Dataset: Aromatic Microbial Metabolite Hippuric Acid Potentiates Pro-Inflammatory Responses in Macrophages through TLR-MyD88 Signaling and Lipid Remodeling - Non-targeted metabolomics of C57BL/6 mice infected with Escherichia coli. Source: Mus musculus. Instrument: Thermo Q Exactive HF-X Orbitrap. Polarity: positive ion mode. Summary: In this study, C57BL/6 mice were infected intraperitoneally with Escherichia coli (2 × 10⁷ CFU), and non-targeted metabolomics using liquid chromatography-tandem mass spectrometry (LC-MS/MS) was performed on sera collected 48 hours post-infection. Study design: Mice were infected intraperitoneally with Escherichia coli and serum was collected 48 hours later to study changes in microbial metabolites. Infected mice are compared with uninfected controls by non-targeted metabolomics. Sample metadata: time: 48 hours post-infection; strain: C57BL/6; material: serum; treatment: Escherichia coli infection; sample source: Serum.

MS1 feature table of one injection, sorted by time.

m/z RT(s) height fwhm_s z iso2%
105.070 326 3.2e5 10 - -
198.082 326 3.1e5 20 - -
119.073 326 2.8e5 7 - -
126.067 326 2.7e5 27 - -
91.055 327 1.7e6 18 - -
76.076 327 1.1e6 27 - -
68.130 327 1.0e6 25 - -
167.084 327 8.2e5 23 - -
152.100 327 6.7e5 43 - -
207.113 327 3.7e5 24 - -
124.040 327 3.3e5 16 - -
107.049 328 2.2e6 20 1 -
166.083 328 1.6e6 18 - -
111.081 328 1.1e6 19 - -
84.126 328 8.4e5 24 - -
152.082 328 4.9e5 29 - -
169.127 328 4.6e5 44 - -
166.093 328 4.2e5 21 - -
80.050 328 3.4e5 33 - -
120.070 328 2.9e5 11 - -
166.090 329 1.5e6 17 1 -
166.104 329 5.9e5 19 - -
148.061 329 5.6e5 15 - -
166.099 329 3.4e5 14 - -
84.045 330 4.1e6 5 - -
89.060 330 1.0e6 48 - -
166.092 330 7.8e5 23 - -
227.043 330 5.6e5 24 - -
199.085 330 3.9e5 32 - -
121.078 330 3.4e5 8 - -
114.073 330 3.2e5 20 - -
140.080 330 2.7e5 19 - -
131.050 331 1.5e6 9 - -
354.166 333 5.5e6 21 1 -
168.123 334 6.5e6 5 - -
211.069 334 5.8e6 11 1 -
114.092 334 5.5e6 5 - -
204.123 334 5.4e6 5 - -
85.134 334 1.3e6 20 - -
186.113 334 8.9e5 20 - -
85.134 334 6.2e5 5 - -
106.087 334 2.7e5 23 - -
173.081 335 6.0e5 15 - -
155.045 335 3.2e5 33 - -
218.111 335 3.0e5 30 - -
189.082 335 3.0e5 20 - -
212.090 335 2.8e5 34 - -
122.081 336 1.4e6 32 - -
141.091 336 3.1e5 41 - -
255.096 336 3.1e5 30 - -
180.077 336 3.1e5 23 - -
114.092 337 6.0e6 10 - -
364.194 337 1.2e6 18 - -
399.149 337 6.6e5 25 - -
130.123 337 3.0e5 14 - -
168.123 338 6.3e6 70 - -
359.193 338 3.9e5 24 - -
347.124 338 2.9e5 16 - -
120.091 339 8.5e5 7 - -
148.061 339 7.9e5 16 - -
236.113 339 3.1e5 16 - -
420.320 339 2.9e5 15 - -
212.103 340 2.9e5 20 - -
83.061 342 1.7e6 50 - -
73.065 342 9.7e5 61 - -
200.086 342 5.4e5 26 - -
146.981 342 4.0e5 11 - -
121.075 343 7.3e5 14 - -
141.114 344 6.4e6 44 1 -
324.061 344 6.3e5 32 - -
114.055 344 6.3e5 50 - -
232.112 344 5.0e5 18 - -
257.150 344 2.8e5 12 - -
244.076 344 2.8e5 14 - -
88.076 345 3.3e6 21 - -
277.105 345 1.5e6 18 - -
326.379 345 5.9e5 43 - -
118.076 346 1.9e6 8 - -
144.983 346 9.0e5 46 - -
61.041 346 7.5e5 9 - -
278.098 346 6.1e5 21 - -
399.251 346 4.1e5 34 - -
116.071 346 3.3e5 32 - -
75.056 346 3.3e5 41 - -
330.171 346 3.2e5 8 - -
126.055 346 2.9e5 15 - -
292.151 347 4.2e6 26 1 -
130.087 347 2.0e6 19 - -
172.097 347 1.5e6 25 - -
118.066 347 6.1e5 10 - -
423.184 347 5.9e5 25 - -
143.082 347 5.3e5 46 - -
74.097 347 5.3e5 9 - -
313.176 347 3.9e5 15 - -
249.185 347 2.8e5 46 - -
131.054 348 1.3e6 43 - -
120.066 348 4.8e5 15 - -
61.044 348 4.2e5 9 - -
180.160 348 3.5e5 5 - -
154.073 348 2.8e5 6 - -
117.714 349 1.0e6 8 - -
292.133 349 8.2e5 17 - -
329.006 349 4.9e5 26 - -
174.113 349 4.5e5 18 - -
172.061 351 4.3e6 33 - -
173.081 351 8.0e5 25 - -
139.051 351 3.9e5 10 - -
179.005 351 3.1e5 12 - -
86.097 352 4.8e6 6 - -
171.077 352 2.1e6 41 - -
102.055 352 1.0e6 26 - -
220.118 352 7.9e5 32 - -
155.107 352 5.6e5 5 - -
118.096 353 5.8e6 6 - -
445.165 353 3.2e5 17 - -
144.066 354 5.3e5 38 - -
121.094 354 5.0e5 16 - -
262.165 355 2.1e6 21 - -
150.027 355 6.6e5 17 - -
251.047 355 3.4e5 17 - -
58.065 356 3.5e6 8 - -
173.064 356 4.1e5 15 - -
204.100 356 4.1e5 11 - -
320.182 358 4.3e6 21 1 -
206.130 360 1.0e6 17 - -
59.073 360 1.0e6 11 - -
107.071 360 4.2e5 17 - -
321.203 361 1.4e6 10 - -
204.147 361 6.9e5 10 - -
327.200 361 4.2e5 9 - -
202.212 362 2.7e6 15 - -
118.461 362 2.3e6 13 - -
204.119 362 1.8e6 10 - -
176.140 362 5.8e5 10 - -
169.127 362 4.0e5 12 - -
85.029 363 4.5e6 16 - -
51.030 363 2.7e6 19 - -
117.714 363 1.9e6 10 3 -
205.121 363 1.1e6 17 - -
288.192 363 1.1e6 13 - -
51.281 363 3.4e5 12 - -
58.065 364 4.6e6 12 - -
132.094 364 6.2e5 16 - -
59.072 364 5.8e5 15 - -
162.055 364 5.5e5 13 - -
218.114 365 8.8e5 10 - -
311.133 365 6.6e5 18 - -
51.031 366 2.3e6 18 - -
145.050 366 7.6e5 13 - -
204.129 367 2.5e6 18 - -
204.128 367 1.7e6 24 - -
150.078 367 1.5e6 18 - -
59.073 367 8.1e5 9 - -
263.197 367 7.4e5 8 - -
233.114 367 6.9e5 10 - -
347.124 367 4.9e5 14 - -
92.110 369 5.4e6 9 - -
118.080 369 3.2e6 21 - -
104.107 370 1.8e6 4 - -
119.087 370 8.4e5 8 - -
204.132 370 8.3e5 22 - -
289.151 370 7.7e5 19 - -
172.097 370 6.1e5 16 - -
104.072 370 5.6e5 4 - -
210.080 370 4.6e5 36 - -
267.172 370 3.0e5 29 - -
370.234 371 1.5e6 29 - -
419.316 371 9.4e5 74 - -
313.176 371 6.8e5 60 - -
118.108 371 6.5e5 8 - -
92.110 372 5.6e6 7 - -
173.129 372 1.1e6 32 - -
399.251 372 4.6e5 12 - -
413.142 372 3.5e5 16 - -
193.095 372 3.0e5 12 - -
132.114 373 8.6e5 11 - -
173.137 373 3.0e5 11 - -
212.089 374 9.8e5 9 - -
117.714 374 7.2e5 8 - -
186.113 374 4.7e5 11 - -
242.158 374 4.1e5 17 - -
130.087 375 5.3e6 26 - -
147.077 375 3.0e6 25 - -
173.081 375 8.8e5 24 - -
84.081 375 6.5e5 24 - -
129.066 376 2.6e6 46 - -
213.095 376 7.4e5 18 - -
219.143 376 4.4e5 14 - -
144.983 378 1.2e6 27 - -
383.139 378 9.6e5 18 - -
146.981 378 6.2e5 24 - -
142.087 378 2.8e5 25 - -
214.102 378 2.8e5 8 - -
241.155 379 2.4e6 94 - -
202.119 379 1.9e6 20 1 -
162.076 379 9.5e5 20 - -
148.061 379 4.1e5 16 - -
276.156 379 3.7e5 20 - -
75.056 379 3.6e5 63 - -
147.081 379 3.5e5 12 - -
131.090 379 3.3e5 18 - -
117.091 379 3.1e5 64 - -
283.175 380 3.4e5 17 - -
114.092 381 6.1e6 7 - -
239.106 381 4.4e5 21 - -
262.144 381 2.8e5 16 - -
59.061 382 2.2e6 39 - -
80.050 382 6.6e5 30 - -
275.124 382 4.0e5 12 - -
147.056 382 2.7e5 56 - -
218.139 383 3.3e6 17 - -
199.064 383 2.3e6 15 1 -
262.068 383 1.9e6 28 1 -
306.166 383 1.5e6 20 - -
58.065 383 6.4e5 14 - -
115.087 383 5.3e5 64 - -
423.184 383 4.4e5 17 - -
138.116 384 1.6e6 29 - -
212.090 384 1.2e6 16 - -
112.087 384 7.0e5 67 - -
272.107 384 4.8e5 14 - -
139.116 384 3.4e5 9 - -
123.117 384 3.0e5 26 - -
117.714 384 2.7e5 9 - -
83.061 385 1.1e6 14 - -
118.066 385 4.3e5 21 - -
139.123 385 3.2e5 15 - -
146.060 385 3.0e5 19 - -
120.045 385 2.9e5 14 - -
496.341 387 2.5e6 6 - -
520.341 387 2.1e6 6 - -
343.190 387 1.5e6 29 - -
199.170 387 5.7e5 139 - -
115.076 387 4.9e5 34 - -
110.072 387 4.5e5 19 - -
353.192 387 3.5e5 17 - -
344.229 387 3.2e5 34 - -
332.332 387 2.9e5 16 - -
342.025 388 5.6e5 28 - -
142.117 388 4.1e5 64 - -
79.021 388 3.6e5 25 - -
250.154 388 3.2e5 16 - -
393.170 388 2.9e5 15 - -
209.093 389 6.0e6 16 1 -
87.100 389 3.3e6 33 - -
148.061 389 4.3e5 26 - -
91.107 389 3.3e5 24 - -
157.061 390 3.1e6 33 - -
218.114 390 1.4e6 27 - -
172.117 390 1.3e6 108 - -
201.087 390 1.1e6 26 - -
69.070 390 1.0e6 16 - -
192.066 390 8.9e5 15 - -
196.081 390 8.0e5 73 - -
94.065 390 6.9e5 17 - -
153.066 390 6.4e5 7 - -
239.107 390 5.0e5 12 - -
144.618 390 4.9e5 11 - -
220.118 390 4.2e5 11 - -
228.124 390 3.9e5 33 - -
136.105 390 3.6e5 29 - -
141.091 390 3.5e5 40 - -
302.143 390 3.0e5 11 - -
138.049 391 1.7e6 5 - -
318.192 391 1.1e6 16 1 -
159.077 391 6.2e5 27 - -
260.125 391 5.6e5 16 - -
62.036 391 4.2e5 17 - -
146.082 391 2.8e5 56 - -
496.341 392 3.8e6 6 1 -
520.341 392 3.6e6 5 - -
524.372 392 1.5e6 15 - -
522.357 392 1.0e6 7 - -
136.076 392 5.6e5 17 - -
221.093 392 5.5e5 17 - -
62.037 392 3.9e5 25 - -
383.218 392 3.8e5 42 - -
255.092 392 3.3e5 28 - -
365.208 392 3.1e5 41 - -
151.097 393 5.9e6 7 - -
129.105 393 3.5e5 7 - -
114.092 395 6.1e6 21 - -
122.082 395 3.9e6 74 1 -
213.124 395 8.9e5 36 - -
132.106 395 7.8e5 12 - -
182.103 395 6.0e5 11 - -
326.110 395 5.2e5 20 - -
176.129 395 4.8e5 16 - -
100.051 395 3.9e5 12 - -
190.108 396 5.3e6 34 - -
212.090 396 1.1e6 20 - -
111.056 396 6.0e5 56 - -
316.176 397 1.8e6 12 1 -
315.159 397 1.3e6 36 - -
167.071 397 3.1e5 9 - -
114.092 399 6.2e6 14 - -
88.076 399 3.9e6 72 - -
286.115 399 1.3e6 15 - -
98.984 399 4.4e5 66 - -
439.674 399 3.6e5 14 - -
420.320 399 2.8e5 32 - -
156.069 401 5.1e5 7 - -
157.072 401 4.2e5 17 - -
201.053 401 3.5e5 16 - -
342.203 401 3.2e5 24 - -
139.051 402 3.4e6 19 1 -
155.069 402 3.0e6 16 - -
224.113 402 2.4e6 15 1 -
130.062 402 6.7e5 15 - -
107.066 402 6.2e5 17 - -
250.051 402 5.2e5 44 - -
257.150 402 3.6e5 49 - -
173.093 402 3.5e5 24 - -
91.040 402 3.5e5 12 - -
228.098 402 2.7e5 10 - -
151.097 404 5.8e6 18 - -
109.064 404 3.0e6 15 - -
204.135 404 2.9e6 6 - -
200.176 404 9.9e5 7 - -
104.053 404 6.8e5 15 - -
262.129 404 5.6e5 9 - -
367.161 404 3.1e5 17 - -
107.049 404 2.9e5 38 - -
133.032 405 2.9e6 14 - -
155.076 405 4.7e5 17 - -
137.046 405 3.6e5 18 - -
140.045 405 3.6e5 14 - -
135.102 406 4.8e6 10 - -
119.017 406 3.9e6 9 1 -
102.067 406 9.3e5 41 - -
111.067 406 5.8e5 59 - -
362.218 406 3.6e5 8 - -
136.043 407 1.7e6 19 - -
200.176 407 9.1e5 5 - -
87.056 407 5.4e5 26 - -
330.137 407 4.7e5 14 - -
190.083 408 3.8e6 7 1 -
88.040 408 2.0e6 12 - -
278.135 408 1.4e6 14 1 -
197.054 408 1.3e6 10 - -
173.081 408 8.2e5 39 - -
361.140 408 4.0e5 8 - -
274.075 408 3.0e5 7 - -
119.017 409 3.6e6 10 1 4
360.202 409 1.0e6 11 1 -
232.119 409 6.9e5 10 - -
293.146 409 3.3e5 9 - -
131.046 410 2.6e6 9 - -
188.129 410 1.1e6 16 - -
116.035 410 4.7e5 14 - -
283.127 410 4.7e5 9 - -
85.040 410 4.1e5 11 - -
158.082 410 3.8e5 53 - -
153.091 410 3.2e5 44 - -
98.024 410 3.1e5 10 - -
245.161 410 3.1e5 21 - -
304.103 410 3.0e5 10 - -
198.113 410 2.8e5 29 - -
212.065 410 2.8e5 10 - -
195.123 411 3.7e6 37 - -
181.086 411 1.1e6 9 - -
173.056 411 9.3e5 8 - -
216.124 411 7.9e5 10 - -
191.082 411 4.9e5 11 - -
101.071 411 4.8e5 15 - -
212.106 411 2.8e5 15 - -
114.092 413 5.8e6 5 - -
58.066 414 2.3e6 16 - -
126.055 414 1.1e6 10 - -
314.160 414 4.8e5 18 - -
519.117 414 3.5e5 9 - -
138.055 415 6.1e6 9 - -
112.051 415 2.8e6 11 - -
244.118 415 6.5e5 19 - -
244.080 415 6.3e5 16 - -
325.161 415 4.9e5 19 - -
257.114 415 4.1e5 11 - -
107.086 415 3.3e5 29 - -
182.068 415 2.9e5 8 - -
186.077 416 2.5e6 18 - -
222.098 416 2.3e6 20 1 -
244.093 416 1.8e6 12 1 27
304.176 416 1.5e6 11 1 11
194.049 416 1.4e6 21 - -
144.066 416 1.1e6 44 - -
105.068 416 1.0e6 16 - -
177.087 416 7.5e5 10 - -
497.134 416 7.2e5 12 - -
234.098 416 4.9e5 12 - -
292.176 416 4.7e5 15 - -
96.045 416 3.7e5 17 - -
226.108 416 3.3e5 31 - -
182.049 416 3.1e5 14 - -
151.097 417 4.6e6 8 - -
126.055 417 1.4e6 7 - -
83.061 417 1.2e6 57 - -
238.075 417 8.8e5 7 - -
266.103 417 4.6e5 7 - -
168.066 417 3.8e5 14 - -
213.101 417 3.7e5 7 - -
